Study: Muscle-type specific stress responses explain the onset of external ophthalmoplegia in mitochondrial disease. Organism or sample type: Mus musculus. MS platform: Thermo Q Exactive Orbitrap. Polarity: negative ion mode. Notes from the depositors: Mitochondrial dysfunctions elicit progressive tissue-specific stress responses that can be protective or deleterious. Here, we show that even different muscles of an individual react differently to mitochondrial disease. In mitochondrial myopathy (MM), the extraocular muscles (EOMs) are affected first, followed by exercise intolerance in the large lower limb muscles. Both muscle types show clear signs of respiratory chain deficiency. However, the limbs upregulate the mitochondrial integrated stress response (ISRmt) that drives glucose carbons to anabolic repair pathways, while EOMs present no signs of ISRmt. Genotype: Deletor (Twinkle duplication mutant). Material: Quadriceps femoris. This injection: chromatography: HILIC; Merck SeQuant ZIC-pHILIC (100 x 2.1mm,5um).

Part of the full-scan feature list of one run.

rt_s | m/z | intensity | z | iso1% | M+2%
1112 | 60.998 | 1.5e6 | - | - | -
1113 | 101.025 | 3.7e5 | - | - | -
1113 | 194.947 | 2.3e5 | - | - | -
1114 | 91.668 | 1.8e5 | - | - | -
1117 | 60.942 | 9.4e5 | - | - | -
1117 | 103.041 | 3.8e5 | - | - | -
1117 | 89.047 | 3.7e5 | - | - | -
1117 | 115.040 | 3.2e5 | - | - | -
1119 | 120.973 | 3.6e5 | - | - | -
1119 | 61.999 | 3.4e5 | - | - | -
1121 | 74.025 | 3.3e5 | - | - | -
1122 | 114.056 | 2.3e5 | - | - | -
1123 | 62.013 | 3.0e5 | - | - | -
1125 | 61.006 | 6.3e6 | - | - | -
1125 | 89.003 | 2.8e5 | - | - | -
1127 | 60.980 | 3.7e6 | - | - | -
1127 | 59.014 | 3.4e6 | - | - | -
1132 | 94.993 | 1.0e6 | - | - | -
1132 | 103.041 | 2.8e5 | - | - | -
1133 | 61.005 | 7.9e6 | - | - | -
1133 | 78.959 | 2.9e5 | - | - | -
1134 | 61.006 | 8.0e6 | - | - | -
1134 | 60.987 | 1.1e6 | - | - | -
1135 | 120.973 | 3.8e5 | - | - | -
1138 | 59.014 | 3.0e6 | - | - | -
1141 | 85.030 | 2.7e5 | - | - | -
1143 | 143.108 | 3.2e5 | - | - | -
1144 | 91.668 | 2.6e5 | - | - | -
1145 | 60.980 | 3.1e6 | - | - | -
1147 | 115.040 | 3.0e5 | - | - | -
1150 | 61.006 | 5.7e6 | - | - | -
1152 | 61.005 | 7.2e6 | - | - | -
1155 | 60.980 | 8.5e6 | - | - | -
1155 | 60.989 | 2.4e6 | - | - | -
1156 | 60.988 | 2.1e6 | - | - | -
1156 | 59.985 | 4.1e5 | - | - | -
1157 | 61.006 | 5.5e6 | - | - | -
1159 | 61.005 | 5.0e6 | - | - | -
1159 | 59.025 | 5.2e5 | - | - | -
1161 | 115.040 | 2.6e5 | - | - | -
1165 | 120.973 | 3.1e5 | - | - | -
1167 | 62.013 | 2.9e5 | - | - | -
1170 | 61.006 | 8.4e6 | - | - | -
1172 | 135.066 | 4.0e5 | - | - | -
1178 | 59.014 | 3.1e6 | - | - | -
1178 | 59.985 | 3.7e5 | - | - | -
1181 | 90.028 | 2.2e6 | - | - | -
1183 | 61.006 | 8.5e6 | - | - | -
1184 | 117.020 | 2.7e5 | - | - | -
1186 | 237.124 | 3.0e5 | - | - | -
1187 | 116.072 | 4.2e5 | - | - | -
1188 | 96.970 | 1.5e6 | - | - | -
1188 | 62.013 | 3.3e5 | - | - | -
1189 | 87.045 | 2.7e5 | - | - | -
1190 | 89.002 | 3.6e5 | - | - | -
1190 | 115.040 | 2.8e5 | - | - | -
1193 | 61.006 | 7.4e6 | - | - | -
1194 | 89.022 | 4.2e5 | - | - | -
1195 | 89.047 | 3.5e5 | - | - | -
1196 | 61.006 | 8.3e6 | - | - | -
1199 | 120.973 | 2.7e5 | - | - | -
1200 | 143.108 | 2.8e5 | - | - | -
1201 | 101.025 | 3.0e5 | - | - | -
1202 | 94.993 | 1.1e6 | - | - | -
1204 | 90.972 | 2.2e5 | - | - | -
1205 | 172.970 | 1.9e5 | - | - | -
1212 | 59.014 | 3.0e6 | - | - | -
1213 | 60.980 | 8.4e6 | - | - | -
1213 | 103.041 | 3.9e5 | - | - | -
1214 | 60.988 | 2.0e6 | - | - | -
1216 | 61.006 | 7.7e6 | - | - | -
1216 | 60.979 | 1.9e6 | - | - | -
1216 | 60.998 | 1.4e6 | - | - | -
1216 | 136.950 | 2.3e5 | - | - | -
1217 | 89.028 | 4.6e5 | - | - | -
1217 | 89.048 | 2.8e5 | - | - | -
1218 | 101.025 | 3.8e5 | - | - | -
1218 | 59.997 | 3.5e5 | - | - | -
1218 | 237.124 | 3.0e5 | - | - | -
1223 | 89.002 | 3.6e5 | - | - | -
1225 | 59.014 | 3.4e6 | - | - | -
1235 | 59.014 | 3.1e6 | - | - | -
1235 | 74.025 | 2.6e5 | - | - | -
1237 | 60.955 | 5.5e5 | - | - | -
1239 | 60.996 | 2.6e6 | - | - | -
1241 | 115.040 | 2.8e5 | - | - | -
1244 | 165.041 | 5.4e5 | - | - | -
1244 | 103.041 | 3.3e5 | - | - | -
1245 | 59.014 | 3.7e6 | - | - | -
1245 | 103.015 | 4.7e5 | - | - | -
1247 | 61.006 | 7.8e6 | - | - | -
1247 | 135.066 | 2.8e5 | - | - | -
1249 | 85.030 | 3.5e5 | - | - | -
1250 | 143.108 | 4.1e5 | - | - | -
1250 | 313.078 | 2.7e5 | - | - | -
1253 | 239.060 | 3.5e5 | - | - | -
1255 | 101.061 | 6.0e5 | - | - | -
1255 | 256.236 | 2.5e5 | - | - | -
1257 | 94.993 | 3.5e5 | - | - | -
1261 | 60.021 | 4.1e5 | - | - | -
1262 | 59.014 | 3.6e6 | - | - | -
1262 | 60.942 | 1.1e6 | - | - | -
1262 | 60.930 | 4.5e5 | - | - | -
1262 | 116.072 | 3.9e5 | - | - | -
1265 | 91.668 | 2.9e5 | - | - | -
1266 | 61.988 | 4.2e6 | - | - | -
1266 | 60.981 | 2.8e6 | - | - | -
1266 | 59.985 | 5.9e5 | - | - | -
1270 | 103.015 | 3.3e5 | - | - | -
1271 | 89.002 | 2.3e5 | - | - | -
1272 | 60.011 | 5.5e5 | - | - | -
1273 | 60.988 | 2.5e6 | - | - | -
1274 | 239.060 | 3.1e5 | - | - | -
1276 | 112.052 | 1.8e6 | - | - | -
1278 | 75.009 | 3.9e5 | - | - | -
1282 | 122.968 | 6.1e5 | - | - | -
1284 | 59.014 | 3.5e6 | - | - | -
1285 | 239.059 | 3.4e5 | - | - | -
1288 | 165.041 | 3.7e5 | - | - | -
1289 | 135.945 | 1.0e6 | - | - | -
1289 | 98.950 | 7.3e5 | - | - | -
1291 | 61.005 | 5.2e6 | - | - | -
1291 | 188.939 | 4.8e5 | - | - | -
1295 | 56.996 | 1.1e6 | - | - | -
1295 | 60.010 | 7.2e5 | - | - | -
1296 | 256.236 | 3.4e5 | - | - | -
1297 | 143.108 | 3.9e5 | - | - | -
1298 | 59.014 | 3.7e6 | - | - | -
1298 | 239.060 | 2.8e5 | - | - | -
1298 | 135.066 | 2.5e5 | - | - | -
1300 | 137.941 | 4.8e5 | - | - | -
1300 | 85.030 | 3.9e5 | - | - | -
1303 | 135.945 | 1.0e6 | - | - | -
1309 | 103.015 | 3.4e5 | - | - | -
1309 | 116.072 | 3.1e5 | - | - | -
1312 | 75.009 | 4.1e5 | - | - | -
1313 | 112.052 | 1.6e6 | - | - | -
1320 | 59.014 | 3.6e6 | - | - | -
1320 | 60.021 | 5.6e5 | - | - | -
1320 | 59.997 | 4.4e5 | - | - | -
1320 | 85.030 | 3.3e5 | - | - | -
1326 | 59.014 | 4.2e6 | - | - | -
1326 | 61.005 | 3.7e6 | - | - | -
1327 | 61.006 | 3.9e6 | - | - | -
1327 | 124.002 | 3.0e5 | - | - | -
1332 | 56.996 | 1.4e6 | - | - | -
1337 | 165.041 | 3.3e5 | - | - | -
1341 | 162.960 | 3.6e5 | - | - | -
1341 | 135.971 | 3.4e5 | - | - | -
1343 | 103.015 | 3.4e5 | - | - | -
1348 | 143.108 | 4.9e5 | - | - | -
1348 | 85.030 | 4.6e5 | - | - | -
1349 | 56.996 | 1.4e6 | - | - | -
1353 | 137.941 | 4.2e5 | - | - | -
1355 | 135.066 | 3.4e5 | - | - | -
1355 | 91.029 | 2.7e5 | - | - | -
1356 | 60.022 | 5.6e5 | - | - | -
1359 | 60.980 | 6.2e6 | - | - | -
1360 | 60.988 | 2.3e6 | - | - | -
1361 | 60.998 | 2.6e6 | - | - | -
1361 | 96.970 | 2.7e5 | - | - | -
1364 | 256.236 | 3.2e5 | - | - | -
1367 | 59.014 | 3.8e6 | - | - | -
1367 | 60.942 | 1.2e6 | - | - | -
1368 | 135.971 | 4.0e5 | - | - | -
1371 | 60.010 | 5.6e5 | - | - | -
1372 | 100.986 | 3.9e6 | - | - | -
1372 | 116.072 | 3.0e5 | - | - | -
1375 | 213.079 | 4.4e5 | - | - | -
1379 | 256.236 | 3.4e5 | - | - | -
1389 | 60.022 | 3.4e5 | - | - | -
1391 | 116.072 | 3.3e5 | - | - | -
1395 | 60.981 | 6.6e6 | - | - | -
1395 | 100.986 | 4.8e6 | - | - | -
1395 | 60.996 | 3.6e6 | - | - | -
1396 | 75.009 | 5.3e5 | - | - | -
1402 | 135.971 | 3.1e5 | - | - | -
1403 | 103.015 | 2.5e5 | - | - | -
1406 | 96.970 | 3.2e5 | - | - | -
1407 | 85.030 | 4.1e5 | - | - | -
1417 | 145.984 | 3.1e5 | - | - | -
1419 | 60.980 | 3.3e6 | - | - | -
1419 | 59.997 | 3.5e5 | - | - | -
1419 | 87.045 | 2.6e5 | - | - | -
1420 | 75.009 | 3.2e5 | - | - | -
1424 | 116.072 | 4.5e5 | - | - | -
1426 | 100.986 | 5.6e6 | - | - | -
1432 | 135.971 | 3.6e5 | - | - | -
